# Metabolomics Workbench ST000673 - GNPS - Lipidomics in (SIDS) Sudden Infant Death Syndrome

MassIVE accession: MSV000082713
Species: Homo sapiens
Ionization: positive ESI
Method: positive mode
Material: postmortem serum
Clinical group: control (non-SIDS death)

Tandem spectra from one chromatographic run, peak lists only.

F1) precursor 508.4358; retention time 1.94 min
100.114 30, 165.034 9, 183.043 13, 229.000 29, 367.282 76, 404.165 19, 435.166 85, 473.363 12, 491.233 39, 508.434 100

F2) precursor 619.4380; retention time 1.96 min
88.114 6, 89.116 1, 532.277 1, 532.326 1, 541.361 1, 559.179 2, 559.361 2, 560.168 4, 601.475 1, 619.434 100

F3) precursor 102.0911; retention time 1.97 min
57.074 1, 58.069 10, 60.048 100, 60.085 14, 72.082 1, 74.099 8, 84.083 2, 102.093 82

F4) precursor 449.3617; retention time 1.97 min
59.064 15, 119.092 17, 279.234 26, 307.214 15, 390.274 17, 395.338 21, 403.353 61, 408.172 21, 413.344 100, 431.351 93

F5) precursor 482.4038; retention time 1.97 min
89.062 9, 104.108 4, 133.086 15, 177.112 9, 184.073 2, 195.122 2, 239.149 3, 283.175 70, 465.376 22, 482.400 100

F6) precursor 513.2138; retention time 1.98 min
104.108 3, 184.072 13, 185.076 7, 186.078 12, 328.197 5, 427.271 6, 442.374 4, 457.148 100, 495.353 12, 513.214 40

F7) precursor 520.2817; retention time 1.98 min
171.117 4, 184.073 9, 283.110 3, 313.119 21, 369.183 4, 447.193 36, 478.202 3, 502.322 4, 503.254 100, 520.283 17

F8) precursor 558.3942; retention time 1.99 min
207.176 25, 225.186 50, 261.206 47, 263.238 21, 281.248 46, 317.267 21, 505.427 83, 523.433 100, 541.448 58, 558.399 68

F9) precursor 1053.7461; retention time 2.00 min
473.263 10, 474.264 3, 510.351 3, 522.354 50, 523.358 36, 532.336 100, 533.341 72, 544.331 12, 565.425 3, 617.179 3

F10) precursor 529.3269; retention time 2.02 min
104.109 7, 162.950 4, 327.283 4, 330.209 7, 445.204 5, 489.231 4, 492.348 13, 499.796 6, 512.415 4, 529.329 100

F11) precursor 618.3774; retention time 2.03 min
88.077 1, 88.114 25, 119.086 2, 263.128 1, 397.197 1, 531.275 6, 533.343 1, 558.173 1, 559.172 3, 618.375 100

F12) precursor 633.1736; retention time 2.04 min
102.129 4, 498.146 13, 555.149 4, 556.159 3, 557.151 4, 571.173 17, 573.171 2, 615.177 4, 616.174 100, 633.179 48

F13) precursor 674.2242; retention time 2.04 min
143.154 2, 144.148 1, 258.157 1, 555.151 2, 557.158 1, 614.176 100, 614.317 2, 614.332 2, 616.177 42, 638.148 2

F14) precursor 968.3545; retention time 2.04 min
239.149 5, 421.358 4, 438.378 24, 473.268 2, 532.338 33, 616.175 100, 617.174 2, 638.158 17, 656.161 1, 968.345 14

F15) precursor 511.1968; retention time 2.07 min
86.097 4, 104.108 22, 105.111 6, 125.000 6, 184.073 100, 185.076 31, 328.291 6, 455.133 13, 493.347 60, 511.196 22

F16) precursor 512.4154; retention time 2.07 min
104.108 30, 105.110 9, 184.073 100, 185.076 45, 186.077 35, 327.200 14, 329.296 7, 456.136 12, 494.348 83, 495.403 6

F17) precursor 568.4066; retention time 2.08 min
104.108 3, 184.073 11, 492.337 4, 492.354 1, 508.717 1, 510.353 100, 533.220 5, 533.450 1, 551.233 1, 568.405 20

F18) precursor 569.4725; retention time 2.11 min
184.073 13, 493.340 9, 509.186 12, 510.354 14, 511.196 9, 511.357 100, 533.453 6, 534.221 11, 534.455 6, 551.465 16

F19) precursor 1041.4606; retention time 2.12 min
184.075 2, 492.341 2, 493.349 2, 510.354 100, 511.357 84, 532.335 5, 553.254 95, 1041.459 37

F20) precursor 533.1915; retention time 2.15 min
104.109 6, 119.087 5, 161.096 11, 175.113 5, 231.174 27, 328.293 4, 382.183 100, 473.263 11, 474.267 63, 533.190 73

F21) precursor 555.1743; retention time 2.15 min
404.165 23, 555.172 100

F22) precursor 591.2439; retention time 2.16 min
59.064 38, 311.221 4, 337.236 4, 339.250 52, 531.167 6, 531.335 5, 532.279 9, 533.344 7, 573.446 5, 591.245 100

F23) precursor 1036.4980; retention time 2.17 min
119.086 4, 397.204 5, 504.339 5, 505.349 9, 506.368 6, 510.349 5, 531.270 100, 548.300 42, 553.248 3, 976.641 8

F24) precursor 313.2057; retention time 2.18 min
59.064 1, 91.055 18, 135.119 1, 149.024 25, 205.084 7, 212.115 1, 239.068 1, 271.151 1, 295.194 100, 313.207 5

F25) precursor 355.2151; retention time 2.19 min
295.193 100, 296.197 1, 313.204 4, 355.215 13

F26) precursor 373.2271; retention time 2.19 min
245.220 9, 246.227 7, 264.239 10, 295.194 100, 315.159 5, 338.279 21, 355.209 17, 355.233 8, 356.282 10, 373.232 7

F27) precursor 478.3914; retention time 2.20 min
85.031 1, 377.197 10, 418.222 2, 419.308 1, 437.212 1, 443.335 1, 450.195 1, 460.184 4, 461.356 1, 478.387 100

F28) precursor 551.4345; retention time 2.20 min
119.086 4, 161.095 5, 231.173 12, 232.176 10, 295.194 94, 382.182 27, 383.186 72, 534.193 100, 534.283 18, 551.429 68

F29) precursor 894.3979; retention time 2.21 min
498.147 1, 521.137 6, 594.166 12, 638.154 91, 656.165 10, 894.391 100

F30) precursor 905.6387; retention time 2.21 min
649.398 34, 649.467 4, 845.614 100, 846.614 2, 863.605 1, 864.592 1, 905.629 15
